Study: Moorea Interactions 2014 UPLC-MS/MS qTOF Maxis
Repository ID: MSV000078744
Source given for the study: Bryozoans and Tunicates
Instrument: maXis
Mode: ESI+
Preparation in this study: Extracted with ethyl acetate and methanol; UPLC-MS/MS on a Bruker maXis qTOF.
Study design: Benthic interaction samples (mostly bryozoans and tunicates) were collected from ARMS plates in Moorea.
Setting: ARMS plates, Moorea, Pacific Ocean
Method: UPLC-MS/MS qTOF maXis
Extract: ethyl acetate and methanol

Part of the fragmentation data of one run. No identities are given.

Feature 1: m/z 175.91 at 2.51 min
	pico 71.01 intens. 20
	pico 89.40 intens. 20
	pico 97.90 intens. 22
	pico 106.93 intens. 21
	pico 113.48 intens. 20
	pico 116.86 intens. 18
	pico 120.87 intens. 24
	pico 122.88 intens. 23
	pico 124.90 intens. 24
	pico 127.19 intens. 21
	pico 137.86 intens. 21
	pico 138.87 intens. 67
	pico 139.87 intens. 17
	pico 140.87 intens. 22
	pico 140.90 intens. 20
	pico 150.87 intens. 18
	pico 154.95 intens. 19
	pico 156.76 intens. 19
	pico 156.87 intens. 100
	pico 158.88 intens. 37
	pico 159.01 intens. 18
	pico 162.12 intens. 18

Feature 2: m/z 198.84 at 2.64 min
	pico 75.55 intens. 24
	pico 96.88 intens. 47
	pico 111.25 intens. 35
	pico 120.88 intens. 23
	pico 122.88 intens. 33
	pico 134.86 intens. 51
	pico 138.87 intens. 68
	pico 140.87 intens. 51
	pico 145.47 intens. 31
	pico 147.11 intens. 25
	pico 150.86 intens. 25
	pico 152.86 intens. 30
	pico 156.87 intens. 80
	pico 157.87 intens. 25
	pico 158.88 intens. 100
	pico 166.86 intens. 31
	pico 168.87 intens. 25
	pico 174.50 intens. 40
	pico 174.87 intens. 25
	pico 175.87 intens. 28
	pico 176.88 intens. 51
	pico 194.89 intens. 32

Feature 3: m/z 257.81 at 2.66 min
	pico 114.70 intens. 34
	pico 120.88 intens. 37
	pico 129.29 intens. 32
	pico 130.92 intens. 16
	pico 158.88 intens. 36
	pico 164.87 intens. 15
	pico 166.81 intens. 29
	pico 174.91 intens. 25
	pico 184.86 intens. 35
	pico 194.80 intens. 40
	pico 198.81 intens. 32
	pico 200.81 intens. 34
	pico 201.80 intens. 35
	pico 206.11 intens. 32
	pico 216.81 intens. 40
	pico 218.81 intens. 34
	pico 230.79 intens. 40
	pico 234.81 intens. 40
	pico 236.81 intens. 100
	pico 237.80 intens. 23
	pico 252.80 intens. 29
	pico 254.81 intens. 31

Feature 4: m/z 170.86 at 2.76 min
	pico 68.07 intens. 35
	pico 97.90 intens. 35
	pico 109.00 intens. 44
	pico 113.87 intens. 30
	pico 116.87 intens. 59
	pico 120.87 intens. 33
	pico 123.93 intens. 17
	pico 124.49 intens. 51
	pico 124.90 intens. 42
	pico 125.40 intens. 48
	pico 131.86 intens. 36
	pico 133.90 intens. 44
	pico 134.86 intens. 100
	pico 142.90 intens. 62
	pico 144.98 intens. 30
	pico 147.93 intens. 39
	pico 148.93 intens. 34
	pico 149.99 intens. 33
	pico 150.05 intens. 19
	pico 152.87 intens. 44

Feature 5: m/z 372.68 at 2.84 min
	pico 68.05 intens. 58
	pico 136.86 intens. 47
	pico 161.88 intens. 64
	pico 188.81 intens. 32
	pico 228.77 intens. 51
	pico 272.24 intens. 37
	pico 274.73 intens. 33
	pico 290.73 intens. 47
	pico 291.97 intens. 40
	pico 318.68 intens. 49
	pico 319.67 intens. 22
	pico 321.67 intens. 30
	pico 328.67 intens. 67
	pico 332.73 intens. 39
	pico 334.18 intens. 49
	pico 336.68 intens. 29
	pico 345.08 intens. 27
	pico 347.37 intens. 43
	pico 354.68 intens. 100
	pico 355.13 intens. 22
	pico 356.67 intens. 17
	pico 360.67 intens. 42

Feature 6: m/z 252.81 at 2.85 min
	pico 91.83 intens. 24
	pico 114.99 intens. 36
	pico 116.86 intens. 30
	pico 138.86 intens. 26
	pico 140.16 intens. 30
	pico 155.87 intens. 29
	pico 156.85 intens. 31
	pico 158.84 intens. 34
	pico 170.86 intens. 26
	pico 181.84 intens. 30
	pico 185.82 intens. 30
	pico 198.81 intens. 100
	pico 212.80 intens. 28
	pico 215.12 intens. 26
	pico 216.81 intens. 25
	pico 217.80 intens. 25
	pico 217.83 intens. 31
	pico 218.81 intens. 24
	pico 229.21 intens. 37
	pico 234.81 intens. 95
	pico 236.81 intens. 28
	pico 252.81 intens. 36

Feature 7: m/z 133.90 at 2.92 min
	pico 56.45 intens. 45
	pico 56.61 intens. 49
	pico 97.90 intens. 100
	pico 116.86 intens. 63
	pico 124.90 intens. 76

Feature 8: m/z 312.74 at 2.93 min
	pico 125.28 intens. 32
	pico 130.55 intens. 39
	pico 135.36 intens. 34
	pico 148.97 intens. 100
	pico 157.00 intens. 35
	pico 158.84 intens. 35
	pico 178.83 intens. 35
	pico 193.83 intens. 42
	pico 214.80 intens. 43
	pico 230.80 intens. 52
	pico 231.78 intens. 49
	pico 250.81 intens. 47
	pico 254.74 intens. 33
	pico 258.76 intens. 39
	pico 276.74 intens. 73
	pico 276.79 intens. 34
	pico 277.75 intens. 41
	pico 278.75 intens. 34
	pico 278.78 intens. 39
	pico 294.74 intens. 32
	pico 296.75 intens. 42
	pico 298.22 intens. 39

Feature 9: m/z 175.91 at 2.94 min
	pico 45.46 intens. 22
	pico 49.89 intens. 25
	pico 85.73 intens. 22
	pico 97.03 intens. 26
	pico 109.56 intens. 28
	pico 116.91 intens. 25
	pico 118.98 intens. 24
	pico 120.88 intens. 42
	pico 120.90 intens. 22
	pico 121.49 intens. 29
	pico 122.88 intens. 40
	pico 138.87 intens. 48
	pico 140.88 intens. 22
	pico 150.86 intens. 43
	pico 152.86 intens. 22
	pico 153.86 intens. 21
	pico 155.88 intens. 22
	pico 156.87 intens. 100
	pico 156.89 intens. 37
	pico 158.87 intens. 36
	pico 164.87 intens. 30
	pico 166.93 intens. 22

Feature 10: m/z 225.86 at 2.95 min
	pico 46.97 intens. 30
	pico 80.71 intens. 40
	pico 97.91 intens. 23
	pico 99.02 intens. 35
	pico 99.07 intens. 30
	pico 104.90 intens. 28
	pico 120.86 intens. 33
	pico 124.87 intens. 24
	pico 127.95 intens. 23
	pico 131.41 intens. 34
	pico 134.86 intens. 39
	pico 134.88 intens. 23
	pico 138.88 intens. 34
	pico 156.88 intens. 100
	pico 157.88 intens. 29
	pico 166.86 intens. 26
	pico 174.89 intens. 70
	pico 178.96 intens. 36
	pico 184.87 intens. 39
	pico 193.35 intens. 37
	pico 194.34 intens. 34
	pico 210.87 intens. 25

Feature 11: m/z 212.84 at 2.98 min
	pico 47.87 intens. 47
	pico 76.02 intens. 63
	pico 88.90 intens. 52
	pico 104.89 intens. 47
	pico 106.90 intens. 67
	pico 124.90 intens. 53
	pico 131.01 intens. 47
	pico 132.87 intens. 48
	pico 133.90 intens. 55
	pico 136.90 intens. 100
	pico 138.88 intens. 57
	pico 140.90 intens. 48
	pico 142.90 intens. 63
	pico 150.88 intens. 42
	pico 156.88 intens. 46
	pico 158.88 intens. 60
	pico 158.91 intens. 47
	pico 168.88 intens. 48
	pico 172.87 intens. 66
	pico 174.37 intens. 60
	pico 183.93 intens. 50
	pico 198.80 intens. 53

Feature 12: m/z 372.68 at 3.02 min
	pico 134.86 intens. 43
	pico 146.90 intens. 48
	pico 172.98 intens. 47
	pico 174.75 intens. 45
	pico 212.80 intens. 36
	pico 256.21 intens. 53
	pico 258.31 intens. 45
	pico 266.22 intens. 38
	pico 294.72 intens. 56
	pico 312.15 intens. 36
	pico 317.67 intens. 45
	pico 318.68 intens. 46
	pico 321.67 intens. 40
	pico 336.72 intens. 49
	pico 348.68 intens. 45
	pico 350.03 intens. 42
	pico 350.67 intens. 44
	pico 354.57 intens. 47
	pico 354.68 intens. 100
	pico 354.71 intens. 36
	pico 355.68 intens. 36
	pico 356.68 intens. 40

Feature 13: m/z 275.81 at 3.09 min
	pico 132.02 intens. 28
	pico 140.83 intens. 25
	pico 155.83 intens. 35
	pico 158.83 intens. 57
	pico 162.41 intens. 31
	pico 170.86 intens. 31
	pico 174.88 intens. 24
	pico 183.81 intens. 24
	pico 184.29 intens. 31
	pico 194.80 intens. 28
	pico 198.82 intens. 63
	pico 200.80 intens. 26
	pico 200.83 intens. 28
	pico 209.81 intens. 39
	pico 213.31 intens. 30
	pico 216.82 intens. 34
	pico 218.82 intens. 27
	pico 232.72 intens. 25
	pico 234.82 intens. 100
	pico 235.82 intens. 26
	pico 242.77 intens. 26
	pico 254.78 intens. 27

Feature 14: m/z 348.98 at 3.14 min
	pico 63.69 intens. 25
	pico 124.81 intens. 33
	pico 132.83 intens. 28
	pico 172.92 intens. 30
	pico 174.88 intens. 22
	pico 178.01 intens. 30
	pico 186.82 intens. 33
	pico 230.80 intens. 32
	pico 241.81 intens. 8
	pico 243.77 intens. 39
	pico 259.74 intens. 24
	pico 264.75 intens. 30
	pico 266.79 intens. 31
	pico 270.11 intens. 15
	pico 274.74 intens. 18
	pico 286.18 intens. 32
	pico 290.68 intens. 29
	pico 290.73 intens. 38
	pico 300.94 intens. 26
	pico 310.76 intens. 18
	pico 348.98 intens. 100
	pico 349.05 intens. 28

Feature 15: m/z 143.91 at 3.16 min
	pico 65.92 intens. 14
	pico 78.16 intens. 47
	pico 97.91 intens. 58
	pico 114.89 intens. 36
	pico 115.90 intens. 50
	pico 116.40 intens. 46
	pico 116.86 intens. 55
	pico 124.90 intens. 42
	pico 125.56 intens. 5
	pico 128.99 intens. 41
	pico 133.90 intens. 100
	pico 134.39 intens. 44
	pico 134.86 intens. 42

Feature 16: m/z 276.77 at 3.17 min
	pico 45.38 intens. 28
	pico 113.89 intens. 23
	pico 122.30 intens. 28
	pico 143.86 intens. 33
	pico 155.83 intens. 26
	pico 170.82 intens. 22
	pico 180.84 intens. 25
	pico 183.91 intens. 20
	pico 198.76 intens. 28
	pico 198.82 intens. 22
	pico 198.84 intens. 21
	pico 199.81 intens. 25
	pico 200.84 intens. 26
	pico 203.83 intens. 37
	pico 212.82 intens. 27
	pico 215.79 intens. 20
	pico 216.81 intens. 75
	pico 217.83 intens. 28
	pico 234.81 intens. 100
	pico 235.80 intens. 20
	pico 236.81 intens. 26
	pico 252.81 intens. 24

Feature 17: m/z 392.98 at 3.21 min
	pico 77.59 intens. 19
	pico 188.91 intens. 20
	pico 224.76 intens. 29
	pico 260.76 intens. 28
	pico 269.76 intens. 14
	pico 282.71 intens. 22
	pico 293.70 intens. 21
	pico 299.72 intens. 22
	pico 309.69 intens. 16
	pico 312.20 intens. 27
	pico 312.94 intens. 19
	pico 313.03 intens. 18
	pico 313.75 intens. 14
	pico 319.00 intens. 17
	pico 331.03 intens. 19
	pico 332.02 intens. 19
	pico 336.81 intens. 20
	pico 336.98 intens. 22
	pico 337.02 intens. 23
	pico 354.68 intens. 20
	pico 372.65 intens. 30
	pico 392.98 intens. 100

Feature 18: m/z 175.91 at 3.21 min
	pico 56.24 intens. 40
	pico 83.71 intens. 33
	pico 86.60 intens. 33
	pico 97.90 intens. 47
	pico 97.93 intens. 33
	pico 101.95 intens. 31
	pico 106.93 intens. 39
	pico 108.03 intens. 35
	pico 120.88 intens. 34
	pico 122.87 intens. 65
	pico 130.93 intens. 44
	pico 132.93 intens. 31
	pico 134.92 intens. 41
	pico 136.90 intens. 40
	pico 138.87 intens. 31
	pico 139.87 intens. 35
	pico 156.87 intens. 100
	pico 157.90 intens. 32
	pico 158.87 intens. 67
	pico 166.86 intens. 45
	pico 172.87 intens. 50
	pico 175.87 intens. 40

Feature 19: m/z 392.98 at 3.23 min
	pico 134.62 intens. 5
	pico 149.94 intens. 5
	pico 166.01 intens. 5
	pico 230.79 intens. 6
	pico 235.74 intens. 5
	pico 268.71 intens. 6
	pico 269.77 intens. 5
	pico 292.74 intens. 5
	pico 308.72 intens. 5
	pico 313.23 intens. 5
	pico 315.65 intens. 5
	pico 334.83 intens. 5
	pico 338.70 intens. 5
	pico 342.18 intens. 5
	pico 346.73 intens. 5
	pico 347.63 intens. 7
	pico 359.71 intens. 5
	pico 370.70 intens. 5
	pico 377.68 intens. 5
	pico 392.68 intens. 5
	pico 392.87 intens. 5
	pico 392.98 intens. 100

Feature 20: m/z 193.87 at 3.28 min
	pico 79.73 intens. 11
	pico 80.40 intens. 71
	pico 90.49 intens. 25
	pico 96.96 intens. 62
	pico 102.99 intens. 78
	pico 116.06 intens. 76
	pico 116.87 intens. 84
	pico 116.93 intens. 38
	pico 119.00 intens. 71
	pico 120.72 intens. 18
	pico 121.03 intens. 65
	pico 129.99 intens. 78
	pico 134.86 intens. 80
	pico 135.87 intens. 64
	pico 150.38 intens. 9
	pico 152.87 intens. 71
	pico 154.86 intens. 100
	pico 191.99 intens. 51

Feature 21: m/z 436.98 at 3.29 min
	pico 196.00 intens. 12
	pico 256.74 intens. 12
	pico 274.73 intens. 10
	pico 290.98 intens. 9
	pico 296.97 intens. 12
	pico 314.70 intens. 14
	pico 316.66 intens. 17
	pico 344.98 intens. 10
	pico 366.13 intens. 19
	pico 370.66 intens. 14
	pico 378.64 intens. 13
	pico 395.62 intens. 9
	pico 397.63 intens. 14
	pico 406.28 intens. 12
	pico 407.50 intens. 15
	pico 412.98 intens. 17
	pico 416.60 intens. 12
	pico 420.14 intens. 16
	pico 436.60 intens. 13
	pico 436.67 intens. 18
	pico 436.98 intens. 100
	pico 437.04 intens. 14

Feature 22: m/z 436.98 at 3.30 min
	pico 173.93 intens. 10
	pico 246.85 intens. 10
	pico 264.75 intens. 8
	pico 298.24 intens. 10
	pico 300.73 intens. 7
	pico 301.64 intens. 12
	pico 309.72 intens. 10
	pico 314.66 intens. 9
	pico 329.02 intens. 7
	pico 331.01 intens. 8
	pico 340.72 intens. 11
	pico 348.67 intens. 8
	pico 355.64 intens. 7
	pico 358.28 intens. 7
	pico 364.66 intens. 9
	pico 374.78 intens. 7
	pico 378.64 intens. 7
	pico 387.06 intens. 7
	pico 415.83 intens. 8
	pico 417.61 intens. 7
	pico 434.97 intens. 8
	pico 436.98 intens. 100

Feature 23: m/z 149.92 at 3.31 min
	pico 49.51 intens. 39
	pico 102.99 intens. 33
	pico 116.89 intens. 10
	pico 117.98 intens. 45
	pico 134.86 intens. 100
	pico 138.87 intens. 35

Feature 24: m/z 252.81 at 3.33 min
	pico 54.35 intens. 27
	pico 60.92 intens. 23
	pico 78.44 intens. 28
	pico 95.00 intens. 26
	pico 100.82 intens. 23
	pico 125.86 intens. 49
	pico 130.92 intens. 40
	pico 134.32 intens. 39
	pico 140.88 intens. 36
	pico 190.83 intens. 27
	pico 198.81 intens. 68
	pico 199.80 intens. 26
	pico 203.79 intens. 47
	pico 204.97 intens. 28
	pico 208.80 intens. 29
	pico 216.81 intens. 100
	pico 219.80 intens. 31
	pico 221.80 intens. 31
	pico 223.78 intens. 44
	pico 223.80 intens. 25
	pico 234.81 intens. 58
	pico 236.80 intens. 28

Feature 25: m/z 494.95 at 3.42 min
	pico 154.95 intens. 17
	pico 172.91 intens. 18
	pico 209.94 intens. 24
	pico 239.96 intens. 24
	pico 276.94 intens. 26
	pico 294.79 intens. 24
	pico 317.74 intens. 28
	pico 334.67 intens. 21
	pico 351.68 intens. 18
	pico 355.19 intens. 22
	pico 359.67 intens. 20
	pico 362.18 intens. 27
	pico 368.67 intens. 19
	pico 371.97 intens. 23
	pico 382.10 intens. 23
	pico 404.57 intens. 20
	pico 408.61 intens. 21
	pico 445.58 intens. 25
	pico 451.55 intens. 17
	pico 466.57 intens. 20
	pico 493.04 intens. 33
	pico 494.95 intens. 100

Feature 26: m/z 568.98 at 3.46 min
	pico 52.27 intens. 15
	pico 209.51 intens. 21
	pico 242.88 intens. 15
	pico 379.12 intens. 23
	pico 397.61 intens. 12
	pico 422.52 intens. 14
	pico 428.75 intens. 20
	pico 429.63 intens. 16
	pico 447.75 intens. 12
	pico 451.60 intens. 19
	pico 475.56 intens. 18
	pico 477.52 intens. 16
	pico 478.54 intens. 23
	pico 490.53 intens. 24
	pico 507.48 intens. 12
	pico 522.45 intens. 18
	pico 527.50 intens. 16
	pico 554.45 intens. 12
	pico 566.95 intens. 17
	pico 568.98 intens. 100
	pico 569.02 intens. 12
	pico 569.06 intens. 22

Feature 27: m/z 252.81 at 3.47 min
	pico 65.73 intens. 35
	pico 65.75 intens. 23
	pico 73.79 intens. 27
	pico 101.89 intens. 20
	pico 121.03 intens. 23
	pico 131.49 intens. 25
	pico 138.95 intens. 29
	pico 151.39 intens. 25
	pico 156.89 intens. 24
	pico 176.94 intens. 27
	pico 178.82 intens. 31
	pico 183.80 intens. 20
	pico 189.94 intens. 23
	pico 194.80 intens. 37
	pico 198.81 intens. 54
	pico 199.81 intens. 26
	pico 199.83 intens. 26
	pico 216.81 intens. 21
	pico 218.81 intens. 24
	pico 234.81 intens. 100
	pico 237.80 intens. 24
	pico 252.81 intens. 29

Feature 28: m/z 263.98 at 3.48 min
	pico 45.16 intens. 50
	pico 102.10 intens. 45
	pico 108.31 intens. 45
	pico 151.35 intens. 65
	pico 156.33 intens. 49
	pico 174.90 intens. 58
	pico 181.79 intens. 55
	pico 182.82 intens. 51
	pico 185.80 intens. 54
	pico 198.82 intens. 45
	pico 199.81 intens. 45
	pico 200.81 intens. 58
	pico 201.32 intens. 56
	pico 202.80 intens. 47
	pico 216.81 intens. 83
	pico 218.81 intens. 55
	pico 234.82 intens. 100
	pico 235.81 intens. 55
	pico 238.78 intens. 52
	pico 238.81 intens. 64
	pico 240.80 intens. 64
	pico 252.84 intens. 58

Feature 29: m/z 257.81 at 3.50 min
	pico 93.19 intens. 25
	pico 107.02 intens. 15
	pico 112.32 intens. 3
	pico 131.89 intens. 26
	pico 137.02 intens. 25
	pico 140.87 intens. 21
	pico 153.87 intens. 30
	pico 154.89 intens. 21
	pico 163.89 intens. 16
	pico 198.80 intens. 26
	pico 198.81 intens. 36
	pico 199.83 intens. 20
	pico 212.80 intens. 29
	pico 216.80 intens. 48
	pico 218.81 intens. 21
	pico 227.61 intens. 3
	pico 234.80 intens. 100
	pico 235.80 intens. 18
	pico 236.81 intens. 25
	pico 252.80 intens. 27
	pico 254.81 intens. 24

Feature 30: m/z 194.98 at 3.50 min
	pico 116.86 intens. 67
	pico 117.86 intens. 32
	pico 120.88 intens. 10
	pico 122.82 intens. 5
	pico 130.57 intens. 36
	pico 134.86 intens. 29
	pico 136.37 intens. 42
	pico 138.87 intens. 38
	pico 150.89 intens. 55
	pico 152.87 intens. 18
	pico 152.98 intens. 63
	pico 156.88 intens. 40
	pico 166.87 intens. 36
	pico 170.86 intens. 25
	pico 174.82 intens. 26
	pico 174.88 intens. 100
	pico 190.85 intens. 27
	pico 192.87 intens. 30
	pico 192.98 intens. 29
	pico 193.01 intens. 16
	pico 194.80 intens. 51
